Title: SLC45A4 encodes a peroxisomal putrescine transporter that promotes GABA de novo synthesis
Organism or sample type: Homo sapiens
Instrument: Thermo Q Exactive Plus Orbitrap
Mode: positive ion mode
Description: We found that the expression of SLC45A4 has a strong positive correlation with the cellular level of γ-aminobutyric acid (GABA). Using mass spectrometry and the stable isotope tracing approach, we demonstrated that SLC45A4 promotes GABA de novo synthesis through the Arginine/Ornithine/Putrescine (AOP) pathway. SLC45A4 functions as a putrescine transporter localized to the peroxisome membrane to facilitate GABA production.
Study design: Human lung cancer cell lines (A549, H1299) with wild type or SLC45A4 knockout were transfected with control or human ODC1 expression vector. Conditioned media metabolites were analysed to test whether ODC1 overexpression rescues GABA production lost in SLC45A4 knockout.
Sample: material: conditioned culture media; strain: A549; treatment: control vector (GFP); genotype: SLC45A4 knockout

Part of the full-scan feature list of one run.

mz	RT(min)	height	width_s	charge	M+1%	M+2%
124.076	1.98	8.4e4	10	-	-	-
191.091	1.98	8.3e4	6	-	-	-
326.196	1.98	8.2e4	4	-	-	-
194.997	1.98	7.9e4	7	-	-	-
369.223	1.98	7.6e4	13	-	-	-
325.121	1.98	7.0e4	3	-	-	-
139.087	1.98	6.4e4	12	-	-	-
214.984	1.98	6.3e4	8	-	-	-
258.279	1.98	6.0e4	3	-	-	-
403.101	1.98	5.9e4	36	-	-	-
267.195	1.98	5.4e4	25	-	-	-
333.188	1.98	5.2e4	5	-	-	-
185.129	1.98	5.2e4	10	-	-	-
126.092	1.98	5.1e4	6	-	-	-
241.116	1.98	4.9e4	11	-	-	-
140.045	1.98	4.9e4	8	-	-	-
184.133	1.98	4.8e4	11	-	-	-
207.124	1.98	4.5e4	18	-	-	-
225.196	1.98	4.2e4	22	-	-	-
95.024	1.98	3.8e4	19	-	-	-
160.043	1.99	1.8e5	4	-	-	-
270.155	1.99	1.8e5	5	-	-	-
200.201	1.99	1.7e5	4	-	-	-
351.213	1.99	1.6e5	5	-	-	-
158.190	1.99	1.5e5	4	-	-	-
421.259	1.99	1.4e5	6	2	56	-
416.286	1.99	1.3e5	4	-	-	-
126.066	1.99	1.1e5	5	-	-	-
760.585	1.99	9.0e4	5	-	-	-
355.233	1.99	8.8e4	5	-	-	-
200.237	1.99	8.2e4	5	-	-	-
785.505	1.99	7.8e4	5	2	96	-
227.175	1.99	6.9e4	5	-	-	-
201.976	1.99	6.8e4	26	-	-	-
329.280	1.99	6.5e4	3	-	-	-
263.121	1.99	6.4e4	4	-	-	-
153.103	1.99	6.2e4	16	-	-	-
299.149	1.99	5.7e4	4	-	-	-
413.250	1.99	5.3e4	9	-	-	-
141.102	1.99	5.2e4	12	-	-	-
252.207	1.99	5.2e4	3	-	-	-
135.067	1.99	4.7e4	3	-	-	-
253.191	1.99	4.6e4	14	-	-	-
316.175	1.99	4.4e4	2	-	-	-
88.040	1.99	4.3e4	22	-	-	-
399.250	1.99	2.0e5	24	-	-	-
472.275	1.99	2.0e5	4	-	-	-
358.207	1.99	1.9e5	4	-	-	-
692.406	1.99	1.9e5	4	1	34	-
703.574	1.99	1.6e5	4	1	39	-
460.312	1.99	1.5e5	4	-	-	-
504.338	1.99	1.5e5	4	-	-	-
182.081	1.99	1.5e5	4	-	-	-
328.212	1.99	1.3e5	4	-	-	-
548.364	1.99	1.3e5	4	-	-	-
150.055	1.99	1.3e5	5	-	-	-
592.390	1.99	1.3e5	5	-	-	-
443.272	1.99	1.3e5	4	-	-	-
741.479	1.99	1.2e5	4	2	95	-
226.129	1.99	1.2e5	5	-	-	-
207.144	1.99	1.2e5	4	-	-	-
402.234	1.99	1.2e5	5	-	-	-
697.453	1.99	1.1e5	4	2	63	-
182.118	1.99	1.1e5	13	-	-	-
157.170	1.99	1.1e5	6	-	-	-
401.262	1.99	1.1e5	4	-	-	-
719.466	1.99	1.1e5	4	2	74	-
357.236	1.99	1.1e5	4	-	-	-
155.118	1.99	1.1e5	6	-	-	-
522.356	1.99	1.1e5	4	-	-	-
201.196	1.99	1.0e5	4	-	-	-
459.304	1.99	1.0e5	5	-	-	-
327.201	1.99	9.7e4	4	-	-	-
763.492	1.99	9.4e4	4	2	96	-
393.265	1.99	9.3e4	5	-	-	-
296.170	1.99	9.1e4	7	-	-	-
437.291	1.99	9.0e4	4	-	-	-
443.233	1.99	8.9e4	4	-	-	-
446.260	1.99	8.7e4	5	-	-	-
144.175	1.99	8.4e4	4	-	-	-
368.254	1.99	8.2e4	3	-	-	-
308.185	1.99	7.8e4	4	-	-	-
481.317	1.99	7.7e4	5	-	-	-
177.112	1.99	7.6e4	6	-	-	-
176.071	1.99	7.4e4	4	-	-	-
490.286	1.99	7.2e4	4	-	-	-
357.087	1.99	6.9e4	4	-	-	-
209.138	1.99	6.6e4	12	-	-	-
146.060	1.99	6.6e4	3	-	-	-
423.275	1.99	6.6e4	5	-	-	-
780.458	1.99	6.5e4	3	-	-	-
167.118	1.99	6.3e4	8	-	-	-
807.518	1.99	6.2e4	4	2	86	-
343.295	1.99	5.9e4	3	-	-	-
740.464	1.99	5.8e4	3	-	-	-
241.204	1.99	5.7e4	2	-	-	-
231.207	1.99	5.4e4	1	-	-	-
156.102	1.99	5.3e4	25	-	-	-
181.134	1.99	5.2e4	14	-	-	-
84.056	1.99	5.2e4	12	-	-	-
